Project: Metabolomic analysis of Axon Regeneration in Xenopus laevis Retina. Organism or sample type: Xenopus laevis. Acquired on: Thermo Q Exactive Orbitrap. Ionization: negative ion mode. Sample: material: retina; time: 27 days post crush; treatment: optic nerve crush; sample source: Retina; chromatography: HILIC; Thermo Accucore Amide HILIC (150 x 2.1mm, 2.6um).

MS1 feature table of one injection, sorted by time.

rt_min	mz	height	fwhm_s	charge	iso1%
12.63	105.9592	2.1e4	4	-	-
12.63	186.1028	1.3e4	5	-	-
12.63	200.8046	8.2e3	6	-	-
12.64	157.8715	6.9e4	4	-	-
12.64	257.8194	6.2e4	4	-	-
12.64	136.8610	6.0e4	4	-	-
12.64	255.8223	5.5e4	4	-	-
12.64	221.8521	5.1e4	6	-	-
12.64	196.8109	4.5e4	4	-	-
12.64	187.8605	4.4e4	4	-	-
12.64	123.9010	3.5e4	4	-	-
12.64	157.8703	3.3e4	9	-	-
12.64	158.8459	3.3e4	4	-	-
12.64	189.8576	3.1e4	5	-	-
12.64	287.0846	2.9e4	15	-	-
12.64	439.6847	2.9e4	4	-	-
12.64	138.8592	2.6e4	4	-	-
12.64	386.0750	2.5e4	14	-	-
12.64	236.0870	2.4e4	16	-	-
12.64	178.8798	2.2e4	6	-	-
12.64	161.8416	1.9e4	4	-	-
12.64	443.6787	1.8e4	9	-	-
12.64	259.8165	1.8e4	5	-	-
12.64	180.9725	1.8e4	4	-	-
12.64	298.0966	1.8e4	16	-	-
12.64	135.9700	1.7e4	6	-	-
12.64	166.8325	1.7e4	5	-	-
12.64	221.8003	1.6e4	3	-	-
12.64	336.0782	1.5e4	12	-	-
12.64	270.0654	1.5e4	13	-	-
12.64	125.8992	1.5e4	3	-	-
12.64	223.7984	1.4e4	3	-	-
12.64	305.9635	1.4e4	5	-	-
12.64	125.8981	1.3e4	3	-	-
12.64	195.8055	1.2e4	3	-	-
12.64	172.0830	1.2e4	5	-	-
12.64	159.8444	1.1e4	5	-	-
12.64	127.0002	1.1e4	4	-	-
12.64	284.0811	1.1e4	17	-	-
12.64	119.0339	1.0e4	4	-	-
12.64	224.8033	9.8e3	5	-	-
12.64	92.9268	9.6e3	3	-	-
12.64	437.6878	9.3e3	10	-	-
12.64	225.7956	9.1e3	3	-	-
12.64	121.0033	9.0e3	21	-	-
12.64	241.7578	8.3e3	12	-	-
12.64	94.9239	8.0e3	3	-	-
12.64	170.8702	7.7e3	5	-	-
12.64	249.0994	7.6e3	3	-	-
12.64	142.8957	7.4e3	3	-	-
12.64	199.7989	7.3e3	7	-	-
12.64	172.8672	7.3e3	8	-	-
12.64	248.9606	7.0e3	4	-	-
12.66	228.9939	1.9e4	22	-	-
12.66	126.9349	1.1e4	7	-	-
12.66	188.8969	1.1e4	3	-	-
12.66	172.0903	1.0e4	3	-	-
12.66	423.2074	7.9e3	14	-	-
12.66	312.9732	7.6e3	20	-	-
12.70	212.9789	6.2e4	17	-	-
12.70	244.9854	4.1e4	22	-	-
12.70	162.9816	3.0e4	16	-	-
12.70	344.9793	1.7e4	17	-	-
12.70	418.0813	1.2e4	12	-	-
12.70	168.9887	1.1e4	16	-	-
12.70	294.9824	1.1e4	16	-	-
12.70	178.9767	8.9e3	7	-	-
12.70	231.8182	7.2e3	12	-	-
12.71	200.1189	5.7e4	7	1	11
12.71	172.0840	1.9e4	7	-	-
12.71	197.8036	1.8e4	8	-	-
12.71	206.0125	1.6e4	17	-	-
12.71	156.0559	1.3e4	6	-	-
12.71	215.1380	1.0e4	12	-	-
12.71	68.9944	1.0e4	22	-	-
12.71	259.0012	8.1e3	21	-	-
12.75	134.8639	1.1e5	10	-	-
12.75	105.0182	1.0e5	4	1	3
12.75	381.1604	9.6e4	15	1	21
12.75	219.8551	7.3e4	7	-	-
12.75	221.8522	7.1e4	5	1	3
12.75	205.8393	4.5e4	7	-	-
12.75	207.8364	4.4e4	12	-	-
12.75	255.8223	4.1e4	4	-	-
12.75	257.8194	4.0e4	4	-	-
12.75	92.0058	3.8e4	4	-	-
12.75	391.1893	3.3e4	12	1	23
12.75	180.9725	2.5e4	4	-	-
12.75	231.0709	2.4e4	12	1	10
12.75	128.9586	2.2e4	12	-	-
12.75	345.1837	2.0e4	14	1	22
12.75	421.2270	1.9e4	22	1	23
12.75	194.9882	1.8e4	16	-	-
12.75	259.0500	1.8e4	12	-	-
12.75	236.0959	1.7e4	15	-	-
12.75	218.8169	1.6e4	10	-	-
12.75	209.8334	1.5e4	12	-	-
12.75	119.0339	1.5e4	4	-	-
12.75	127.0003	1.4e4	4	-	-
12.75	441.6817	1.3e4	6	-	-
12.75	107.9927	1.3e4	14	-	-
12.75	232.1090	1.3e4	12	-	-
12.75	102.9557	1.3e4	4	-	-
12.75	113.9878	1.2e4	17	-	-
12.75	92.9268	1.1e4	4	-	-
12.75	177.8442	1.1e4	10	-	-
12.75	94.9893	1.1e4	5	-	-
12.75	262.9762	1.1e4	16	-	-
12.75	140.9119	1.0e4	4	-	-
12.75	248.9606	1.0e4	4	-	-
12.75	325.1845	9.0e3	15	1	19
12.75	209.0614	8.8e3	21	-	-
12.75	293.0895	7.6e3	10	-	-
12.75	498.2802	7.6e3	14	1	28
12.75	128.9319	7.5e3	22	-	-
12.77	214.1347	6.9e4	15	-	-
12.77	158.9903	4.3e4	13	-	-
12.77	173.0844	3.0e4	14	-	-
12.77	153.9913	2.3e4	12	-	-
12.77	250.1117	2.3e4	15	-	-
12.77	220.8141	2.1e4	7	-	-
12.77	222.0801	1.9e4	15	1	13
12.77	110.9989	1.7e4	17	-	-
12.77	118.0036	1.6e4	15	-	-
12.77	188.8970	1.3e4	9	-	-
12.77	179.8413	1.1e4	7	-	-
12.77	298.9433	1.1e4	15	-	-
12.77	260.1407	1.1e4	15	-	-
12.77	182.9880	1.1e4	23	-	-
12.77	144.9909	1.0e4	17	-	-
12.77	178.9767	1.0e4	15	-	-
12.77	126.9349	9.7e3	8	-	-
12.77	265.1482	9.6e3	14	-	-
12.77	248.9733	9.2e3	15	-	-
12.77	594.3226	7.9e3	13	1	45
12.77	246.1249	7.8e3	15	-	-
12.77	252.1088	7.0e3	15	-	-
12.84	162.8382	7.1e4	4	-	-
12.84	134.8639	7.0e4	4	-	-
12.84	134.8649	4.6e4	5	-	-
12.84	200.1189	3.4e4	9	-	-
12.84	257.8193	1.9e4	4	-	-
12.84	135.9700	1.4e4	8	-	-
12.84	172.0914	1.1e4	4	-	-
12.84	190.8940	1.1e4	14	-	-
12.84	127.0002	1.1e4	4	-	-
12.92	193.8151	8.0e4	5	-	-
12.92	134.8936	4.6e4	10	-	-
12.92	105.9593	1.3e4	9	-	-
12.92	256.9195	1.1e4	9	-	-
12.92	169.8328	1.1e4	15	-	-
12.94	160.8412	8.9e4	12	-	-
12.94	162.8382	7.9e4	4	-	-
12.94	134.8639	6.4e4	5	-	-
12.94	134.8650	4.3e4	6	-	-
12.94	196.8109	3.3e4	5	-	-
12.94	186.1031	3.2e4	4	-	-
12.94	188.8970	3.1e4	5	-	-
12.94	148.0065	2.3e4	6	-	-
12.94	257.8194	2.0e4	4	-	-
12.94	190.8940	1.9e4	3	-	-
12.94	180.9725	1.8e4	4	-	-
12.94	255.8223	1.6e4	4	-	-
12.94	119.0339	1.5e4	5	-	-
12.94	136.8907	1.4e4	6	-	-
12.94	166.9148	1.3e4	5	-	-
12.94	167.8360	1.3e4	15	-	-
12.94	127.0002	1.3e4	4	-	-
12.94	144.9225	1.2e4	6	-	-
12.94	107.9927	1.2e4	6	-	-
12.94	197.8023	1.2e4	9	-	-
12.94	167.9310	1.2e4	4	-	-
12.94	197.8128	1.1e4	3	-	-
12.94	153.8677	1.1e4	5	-	-
12.94	182.0219	1.1e4	5	-	-
12.94	248.9606	9.8e3	4	-	-
12.94	102.9556	9.2e3	4	-	-
12.94	168.9118	9.1e3	5	-	-
12.94	116.0028	9.1e3	5	-	-
12.94	116.9274	8.9e3	4	-	-
12.94	92.9268	8.7e3	4	-	-
12.94	211.9731	8.1e3	7	-	-
12.94	155.8648	7.5e3	5	-	-
12.94	119.9459	7.4e3	4	-	-
13.01	188.8969	1.1e4	3	-	-
13.05	105.0182	7.7e4	3	1	5
13.05	132.8668	7.7e4	4	-	-
13.06	134.8639	7.0e4	4	-	-
13.06	164.8354	7.0e4	4	-	-
13.06	257.8193	6.5e4	5	-	-
13.06	255.8222	6.5e4	5	-	-
13.06	201.8016	5.5e4	5	-	-
13.06	134.8649	4.0e4	5	-	-
13.06	219.8551	3.4e4	4	-	-
13.06	221.8521	3.2e4	5	-	-
13.06	136.8621	2.9e4	5	-	-
13.06	193.8151	2.9e4	5	-	-
13.06	205.8393	2.5e4	5	-	-
13.06	92.0058	2.5e4	6	-	-
13.06	259.8164	2.4e4	5	-	-
13.06	207.8363	2.3e4	5	-	-
13.06	180.9724	2.2e4	5	-	-
13.06	161.8414	1.9e4	5	-	-
13.06	119.0339	1.8e4	5	-	-
13.06	127.0002	1.5e4	4	-	-
13.06	441.6815	1.4e4	5	-	-
13.06	159.8443	1.4e4	4	-	-
13.06	92.9268	1.4e4	6	-	-
13.06	128.9586	1.4e4	4	-	-
13.06	158.8459	1.4e4	4	-	-
13.06	123.9010	1.3e4	4	-	-
13.06	187.8604	1.2e4	4	-	-
13.06	223.8492	1.0e4	5	-	-
13.06	93.0067	9.9e3	6	-	-
13.06	248.9605	9.7e3	4	-	-
13.06	94.9239	9.6e3	18	-	-
13.06	163.8385	9.4e3	5	-	-
13.06	136.8609	8.9e3	6	-	-
13.06	155.8733	8.5e3	5	-	-
13.06	166.8324	7.9e3	4	-	-
13.06	189.8575	7.8e3	5	-	-
13.06	194.9882	7.4e3	4	-	-
13.22	255.8223	1.0e5	3	-	-
13.22	257.8194	9.4e4	3	-	-
13.22	259.8165	3.2e4	6	-	-
13.22	439.6847	2.3e4	8	-	-
13.22	441.6816	2.1e4	6	-	-
13.22	128.9584	1.2e4	6	-	-
13.22	437.6877	1.0e4	6	-	-
13.24	235.0835	8.0e4	4	-	-
13.24	221.8522	7.0e4	4	-	-
13.24	134.8649	5.5e4	4	-	-
13.24	205.8393	4.2e4	4	-	-
13.24	223.8493	2.4e4	4	-	-
13.24	186.1031	1.5e4	4	-	-
13.24	135.9700	1.2e4	6	-	-
13.24	256.8221	7.2e3	8	-	-
13.24	144.9225	7.1e3	4	-	-
13.24	253.8269	7.0e3	10	-	-
13.26	200.1188	1.4e4	6	-	-
13.26	105.9592	7.9e3	3	-	-
13.29	381.1604	1.1e5	7	1	20
13.29	219.8551	1.1e5	4	1	3
13.29	134.8651	8.3e4	4	-	-
13.29	198.8080	7.2e4	5	-	-
13.29	84.9499	6.8e4	6	-	-
13.29	136.8621	6.0e4	4	-	-
13.29	207.8364	6.0e4	4	-	-
13.29	196.8109	5.4e4	7	1	22
13.29	123.9010	4.2e4	4	-	-
13.29	164.8354	4.2e4	6	-	-
13.29	180.9725	3.5e4	3	-	-
13.29	212.9788	3.1e4	17	-	-
13.29	159.8444	2.9e4	4	-	-
13.29	161.8414	2.9e4	4	-	-
13.29	127.0003	2.8e4	3	-	-
13.29	203.7987	2.8e4	7	-	-
13.29	136.8610	2.5e4	4	-	-
13.29	140.9118	2.2e4	4	-	-
13.29	248.9606	2.2e4	3	-	-
13.29	209.8334	2.1e4	4	-	-
13.29	155.8733	2.1e4	8	-	-
13.29	188.8970	2.0e4	5	-	-
13.29	162.9816	1.9e4	13	-	-
13.29	105.9593	1.9e4	12	-	-
13.29	136.8907	1.9e4	8	-	-
13.29	195.8152	1.7e4	4	-	-
13.29	177.8441	1.7e4	4	-	-
13.29	236.0869	1.6e4	21	1	9
13.29	91.0016	1.6e4	7	-	-
13.29	119.9459	1.6e4	4	-	-
13.29	182.0220	1.6e4	4	-	-
13.29	125.8992	1.5e4	6	-	-
13.29	179.8413	1.5e4	3	-	-
13.29	190.8940	1.4e4	9	-	-
13.29	129.9748	1.4e4	4	-	-
13.29	116.0028	1.4e4	5	-	-
13.29	172.0831	1.3e4	5	-	-
13.29	194.9882	1.3e4	18	-	-
13.29	142.9089	1.2e4	4	-	-
13.29	262.9763	1.1e4	10	-	-
13.29	280.0703	1.1e4	6	-	-
13.29	182.9880	1.1e4	5	-	-
13.29	167.9311	1.0e4	5	-	-
13.29	218.8169	1.0e4	6	-	-
13.29	125.8981	9.7e3	5	-	-
13.29	117.9999	9.4e3	3	-	-
13.29	344.9793	9.2e3	23	-	-
13.29	423.2075	8.9e3	8	-	-
13.29	146.9651	8.9e3	4	-	-
13.29	316.9481	8.8e3	10	-	-
13.29	298.9432	8.7e3	21	-	-
13.29	107.9927	8.4e3	6	-	-
13.29	220.8140	8.3e3	7	-	-
13.29	278.0734	8.2e3	7	-	-
13.29	256.9943	7.9e3	7	-	-
13.29	169.8628	7.9e3	8	-	-
13.29	197.0380	7.7e3	6	-	-
13.29	157.8717	7.6e3	7	-	-
13.29	282.0674	7.4e3	7	-	-
13.29	293.0895	7.2e3	8	-	-
13.29	164.8992	7.1e3	21	-	-
13.29	330.9639	7.1e3	10	-	-
13.31	105.0182	1.1e5	4	-	-
13.31	158.9902	3.4e4	22	-	-
13.31	92.0058	3.3e4	4	-	-
13.31	119.0339	2.7e4	3	-	-
13.31	250.1117	2.6e4	14	1	17
13.31	128.9586	2.6e4	5	-	-
13.31	222.0801	2.4e4	15	1	11
13.31	231.0709	2.2e4	15	1	12
13.31	236.0959	2.1e4	15	1	17
13.31	421.2271	2.1e4	15	1	26
13.31	164.8360	1.6e4	4	-	-
13.31	172.0834	1.5e4	10	-	-
13.31	206.0125	1.5e4	15	-	-
13.31	93.0067	1.3e4	4	-	-
13.31	298.0966	1.3e4	21	-	-
13.31	172.0911	1.3e4	7	-	-
13.31	94.9893	1.2e4	4	-	-
13.31	118.0036	1.1e4	21	-	-
13.31	209.0614	1.1e4	15	-	-
13.31	126.9349	9.6e3	15	-	-
13.31	270.0654	9.2e3	21	-	-
13.31	260.1407	9.1e3	13	-	-
13.31	265.1482	8.4e3	15	-	-
13.31	284.0811	8.4e3	21	-	-
13.31	386.0749	8.3e3	22	-	-
13.31	240.0047	7.1e3	7	-	-
13.31	128.9319	7.1e3	8	-	-
13.31	121.0033	7.0e3	21	-	-
13.32	186.1031	5.3e4	5	1	12
13.32	68.9944	7.7e3	22	-	-
13.34	214.1346	5.8e4	14	1	13
13.34	200.1189	4.4e4	12	1	12
13.34	144.9225	3.3e4	8	-	-
13.34	244.9854	2.4e4	22	-	-
13.34	391.1893	2.2e4	13	1	22
13.34	228.9939	2.0e4	19	-	-
13.34	197.8026	1.4e4	10	-	-
13.34	345.1836	1.3e4	7	1	19
13.34	232.1090	1.1e4	7	1	19
13.34	156.0559	1.0e4	8	1	14
13.34	144.9909	9.0e3	15	-	-
13.36	153.9913	1.5e4	22	-	-
13.36	110.9989	1.3e4	21	-	-
13.36	150.8886	1.0e4	10	-	-
13.36	178.9767	8.6e3	13	-	-
13.43	164.8358	1.4e4	5	-	-
13.43	115.9196	1.0e4	14	-	-
13.45	134.8639	9.1e4	5	-	-
13.45	134.8651	6.2e4	5	-	-
13.45	136.8621	4.2e4	4	-	-
13.45	198.8080	3.8e4	8	-	-
13.45	144.9226	3.8e4	5	-	-
13.45	221.8522	3.4e4	6	-	-
13.45	128.9586	2.8e4	4	-	-
13.45	188.8970	2.7e4	8	-	-
13.45	205.8393	2.4e4	6	-	-
13.45	257.8194	2.4e4	6	-	-
13.45	153.8677	2.2e4	6	-	-
13.45	255.8223	2.2e4	4	-	-
13.45	167.8360	1.9e4	15	-	-
13.45	116.9274	1.8e4	6	-	-
13.45	116.0028	1.7e4	4	-	-
13.45	182.0220	1.5e4	4	-	-
13.45	136.8610	1.5e4	4	-	-
13.45	280.0704	1.3e4	4	-	-
13.45	172.0912	1.1e4	8	-	-
13.45	119.9459	1.1e4	5	-	-
13.45	197.0380	9.2e3	4	-	-
13.45	278.0733	8.9e3	4	-	-
13.46	136.8907	4.2e4	13	-	-
13.46	119.0339	4.1e4	4	-	-
13.46	92.0058	3.8e4	6	-	-
13.46	148.0065	3.4e4	5	-	-
13.46	180.9725	3.4e4	5	-	-
13.46	123.9010	3.3e4	5	-	-
13.46	166.9148	2.6e4	5	-	-
13.46	127.0003	2.3e4	4	-	-
13.46	248.9606	1.9e4	5	-	-
13.46	169.8328	1.8e4	14	-	-
13.46	135.8938	1.8e4	9	-	-
13.46	140.9118	1.7e4	5	-	-
13.46	155.8648	1.6e4	6	-	-
13.46	102.9557	1.6e4	3	-	-
13.46	190.8940	1.6e4	5	-	-
13.46	168.9119	1.4e4	6	-	-
13.46	125.8992	1.4e4	5	-	-
13.46	117.9999	1.3e4	5	-	-
13.46	129.9748	1.2e4	5	-	-
13.46	142.9089	1.1e4	5	-	-
13.46	240.0048	1.1e4	5	-	-
13.46	199.0351	1.1e4	7	-	-
13.46	211.9731	1.0e4	5	-	-
13.46	125.8981	8.8e3	5	-	-
13.46	307.9903	8.2e3	14	-	-
13.46	70.9448	7.3e3	4	-	-
13.52	82.9707	7.6e4	12	-	-
13.52	94.9893	1.9e4	4	-	-
